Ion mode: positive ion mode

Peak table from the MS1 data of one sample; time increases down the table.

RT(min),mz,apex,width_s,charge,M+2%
4.65,342.144,2.5e1,3,-,-
4.65,137.060,2.3e1,3,-,-
4.65,552.256,1.3e1,3,-,-
4.67,787.212,5.0e1,4,-,-
4.67,594.151,2.0e1,4,-,-
4.67,789.223,1.3e1,2,-,-
4.68,185.986,1.1e1,4,-,-
4.68,165.055,4.3e1,3,-,-
4.68,789.188,9.1e0,4,-,-
4.69,331.152,5.3e1,2,1,-
4.70,669.163,1.2e1,2,-,-
4.70,169.980,1.1e1,7,-,-
4.70,112.955,9.0e0,10,-,-
4.72,557.167,2.1e1,3,-,-
4.72,159.964,1.1e1,6,-,-
4.73,100.510,1.9e1,7,-,-
4.74,831.240,1.9e1,4,-,-
4.75,655.187,3.8e1,3,-,-
4.75,438.001,1.1e1,4,-,-
4.77,110.019,1.8e1,7,-,-
4.77,111.983,1.6e1,11,-,-
4.77,130.013,7.1e0,5,-,-
4.78,128.955,4.6e1,8,-,-
4.78,114.976,1.1e1,5,-,-
4.79,156.962,8.1e0,4,-,-
4.79,142.970,1.2e1,4,-,-
4.81,154.996,2.4e1,7,-,-
4.84,375.012,3.4e1,3,-,-
4.84,823.201,3.1e1,3,-,-
4.85,679.086,2.4e1,3,-,-
4.85,114.968,9.1e0,8,-,-
4.85,854.130,5.0e1,3,-,-
4.85,678.086,3.0e1,3,-,-
4.85,815.212,1.7e1,4,-,-
4.85,834.196,1.2e1,3,-,-
4.86,793.206,4.2e1,4,-,-
4.87,793.185,4.1e1,5,-,-
4.87,827.124,3.3e1,3,-,-
4.87,648.074,3.1e1,3,-,-
4.87,839.635,2.1e1,4,-,-
4.87,763.197,1.6e1,2,-,-
4.88,413.060,3.7e1,4,-,-
4.88,1595.343,2.8e1,4,-,-
4.88,413.570,1.4e1,5,-,-
4.89,797.679,2.6e1,4,-,-
4.89,412.561,7.3e0,3,-,-
4.90,169.978,1.3e1,14,-,-
4.90,171.993,8.1e0,7,-,-
4.91,595.166,3.4e1,7,-,-
4.93,186.955,3.5e1,7,-,-
4.94,115.966,1.4e1,9,-,-
4.95,712.248,1.2e1,3,-,-
4.96,677.205,2.9e1,2,-,-
4.96,131.968,8.1e0,4,-,-
4.96,114.971,1.2e1,8,-,-
4.97,139.021,7.1e0,3,-,-
4.99,700.184,2.9e1,3,-,-
5.00,142.967,7.1e0,6,-,-
5.01,671.183,3.0e1,3,-,-
5.01,111.982,1.8e1,4,-,-
5.02,154.998,2.4e1,5,-,-
5.02,189.093,1.8e1,2,-,-
5.02,742.174,9.0e0,6,-,-
5.04,738.115,3.1e1,5,-,-
5.05,331.085,2.2e1,2,-,-
5.06,186.960,2.9e1,14,-,-
5.07,111.985,2.2e1,7,-,-
5.07,158.000,1.6e1,5,-,-
5.07,128.953,5.3e1,39,-,-
5.07,115.964,1.2e1,3,-,-
5.07,589.198,9.1e0,4,-,-
5.08,100.509,2.1e1,9,-,-
5.08,142.962,1.0e1,4,-,-
5.09,112.017,1.8e1,15,-,-
5.12,626.182,4.5e1,3,-,-
5.12,201.007,1.4e1,5,-,-
5.12,594.274,1.6e1,5,-,-
5.14,317.027,4.7e1,3,-,-
5.14,569.192,2.8e1,4,-,-
5.14,596.163,1.5e1,4,-,-
5.16,115.964,1.5e1,3,-,-
5.17,112.959,1.9e1,3,-,-
5.17,588.322,1.4e1,3,-,-
5.18,639.190,2.5e1,5,-,-
5.18,139.992,1.1e1,8,-,-
5.18,156.963,9.9e0,4,-,-
5.18,655.194,1.4e1,5,-,-
5.18,114.975,1.2e1,5,-,-
5.19,159.966,1.5e1,3,-,-
5.19,271.063,8.1e0,3,-,-
5.21,186.957,3.1e1,4,-,-
5.21,137.991,7.1e0,4,-,-
5.22,110.016,1.4e1,9,-,-
5.22,145.932,1.4e1,3,-,-
5.22,550.260,8.6e0,5,-,-
5.24,258.885,8.1e0,6,-,-
5.25,891.184,2.5e1,3,-,-
5.26,154.994,2.6e1,5,-,-
5.26,877.180,9.1e0,3,-,-
5.27,112.018,2.8e1,12,-,-
5.27,112.960,1.5e1,4,-,-
5.28,862.159,8.1e0,4,-,-
5.28,137.989,7.1e0,5,-,-
5.29,493.928,1.4e1,4,-,-
5.29,829.175,4.2e1,6,-,-
5.29,633.089,2.9e1,4,-,-
5.29,546.040,1.7e1,3,-,-
5.29,493.352,1.6e1,3,-,-
5.29,139.960,8.1e0,2,-,-
5.30,525.126,3.9e1,4,-,-
5.30,633.076,2.9e1,4,-,-
5.30,1010.203,1.3e1,2,-,-
5.31,956.263,5.3e1,4,-,-
5.31,757.204,3.9e1,3,-,-
5.31,330.075,1.7e1,4,-,-
5.31,708.090,1.3e1,3,-,-
5.32,186.963,3.5e1,5,-,-
5.32,508.099,1.3e1,5,-,-
5.32,469.058,1.0e1,3,-,-
5.33,846.198,2.4e1,4,-,-
5.34,156.967,1.0e1,4,-,-
5.34,191.142,3.2e1,5,-,-
5.34,133.101,1.9e1,4,-,-
5.34,558.078,1.3e1,3,-,-
5.36,115.965,1.6e1,9,-,-
5.36,114.973,1.3e1,8,-,-
5.37,111.019,5.5e1,34,-,-
5.39,159.969,1.6e1,13,-,-
5.44,143.964,1.0e1,4,-,-
5.44,100.013,8.9e0,4,-,-
5.45,169.977,1.5e1,10,-,-
5.45,113.012,9.1e0,5,-,-
5.45,130.007,8.1e0,7,-,-
5.45,158.001,1.8e1,7,-,-
5.46,110.017,1.4e1,6,-,-
5.48,186.957,4.2e1,3,-,-
5.48,100.509,1.9e1,4,-,-
5.49,241.888,1.1e1,5,-,-
5.51,155.000,2.5e1,9,-,-
5.51,495.153,1.6e1,2,-,-
5.52,754.252,4.3e1,5,-,-
5.52,201.011,1.3e1,7,-,-
5.53,115.966,2.0e1,13,-,-
5.53,102.091,2.0e1,5,-,-
5.53,790.132,1.5e1,3,-,-
5.53,185.983,1.4e1,3,-,-
5.55,110.021,1.9e1,4,-,-
5.55,112.957,1.3e1,5,-,-
5.56,171.993,1.6e1,9,-,-
5.56,145.931,1.3e1,8,-,-
5.57,715.200,2.1e1,4,-,-
5.57,835.281,1.5e1,4,-,-
5.58,137.986,8.1e0,6,-,-
5.60,156.969,1.5e1,9,-,-
5.61,143.957,1.0e1,8,-,-
5.61,142.965,7.6e0,5,-,-
5.62,128.955,4.7e1,5,-,-
5.62,720.222,1.8e1,4,-,-
5.63,102.014,8.1e0,5,-,-
5.66,493.142,2.4e1,4,-,-
5.67,599.315,2.7e1,4,-,-
5.67,139.988,1.0e1,6,-,-
5.68,159.968,1.2e1,4,-,-
5.69,567.176,3.5e1,5,-,-
5.69,568.168,1.6e1,4,-,-
5.70,102.093,2.5e1,30,-,-
5.70,659.160,1.7e1,3,-,-
5.71,671.222,1.0e1,3,-,-
5.72,186.958,4.4e1,22,-,-
5.72,493.133,1.9e1,5,-,-
5.72,285.177,1.5e1,3,-,-
5.72,185.984,1.2e1,4,-,-
5.73,169.974,1.3e1,8,-,-
5.74,772.231,2.1e1,5,-,-
5.74,155.000,1.9e1,4,-,-
5.75,100.509,1.5e1,9,-,-
5.76,156.978,1.8e1,4,-,-
5.78,330.080,1.5e1,5,-,-
5.78,139.987,1.2e1,5,-,-
5.78,117.937,8.8e0,4,-,-
5.81,112.962,1.9e1,20,-,-
5.82,201.004,1.5e1,5,-,-
5.83,182.981,1.6e1,4,-,-
5.83,171.994,1.3e1,6,-,-
5.83,468.240,1.0e1,4,-,-
5.85,185.987,1.0e1,4,-,-
5.89,159.969,1.1e1,5,-,-
5.90,139.037,2.7e1,4,-,-
5.90,233.983,1.3e1,3,-,-
5.91,149.954,1.3e1,8,-,-
5.94,102.090,2.3e1,7,-,-
5.94,169.979,1.3e1,8,-,-
5.96,102.093,1.8e1,4,-,-
5.99,110.021,1.5e1,6,-,-
6.00,117.953,9.2e0,3,-,-
6.00,126.954,8.1e0,5,-,-
6.01,142.961,1.2e1,7,-,-
6.01,126.960,1.1e1,8,-,-
6.03,241.890,1.9e1,9,-,-
6.03,158.003,1.4e1,3,-,-
